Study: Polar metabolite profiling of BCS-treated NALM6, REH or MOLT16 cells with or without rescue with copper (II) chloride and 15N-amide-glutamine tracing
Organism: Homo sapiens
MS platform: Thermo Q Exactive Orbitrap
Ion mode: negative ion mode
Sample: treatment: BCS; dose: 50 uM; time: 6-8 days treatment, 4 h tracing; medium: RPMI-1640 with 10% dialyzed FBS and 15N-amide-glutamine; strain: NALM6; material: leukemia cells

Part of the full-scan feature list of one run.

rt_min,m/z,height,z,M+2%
12.68,326.061,3.7e5,-,-
12.68,135.032,1.5e6,-,-
12.68,286.069,1.1e6,-,-
12.68,153.991,3.6e5,-,-
12.68,287.053,1.8e5,-,-
12.68,213.079,1.5e5,-,-
12.68,96.004,1.2e5,-,-
12.68,219.052,1.1e5,-,-
12.68,143.073,1.1e5,-,-
12.71,125.004,7.0e5,-,-
12.71,305.075,3.0e5,-,-
12.71,153.947,2.9e5,-,-
12.71,154.995,2.6e5,-,-
12.71,156.002,2.5e5,-,-
12.71,156.997,2.3e5,-,-
12.71,130.034,1.7e5,-,-
12.71,202.037,1.3e5,-,-
12.71,246.026,1.3e5,-,-
12.71,201.982,1.1e5,-,-
12.73,197.980,1.5e6,-,-
12.73,151.995,9.6e5,1,47
12.73,168.985,7.7e5,-,-
12.73,136.996,7.4e5,-,-
12.73,107.993,6.8e5,-,-
12.73,125.996,5.2e5,-,-
12.73,184.026,2.6e5,-,-
12.73,164.019,2.1e5,-,-
12.73,235.943,2.1e5,-,-
12.73,440.945,2.0e5,-,-
12.73,123.988,1.9e5,-,-
12.73,122.026,1.5e5,-,-
12.73,335.026,1.5e5,-,-
12.73,291.036,1.5e5,-,-
12.73,309.964,1.2e5,-,-
12.73,365.991,1.2e5,-,-
12.76,108.005,1.6e6,-,-
12.76,135.988,8.5e5,-,-
12.76,98.490,7.5e5,-,-
12.76,319.031,6.5e5,1,-
12.76,138.987,6.3e5,-,-
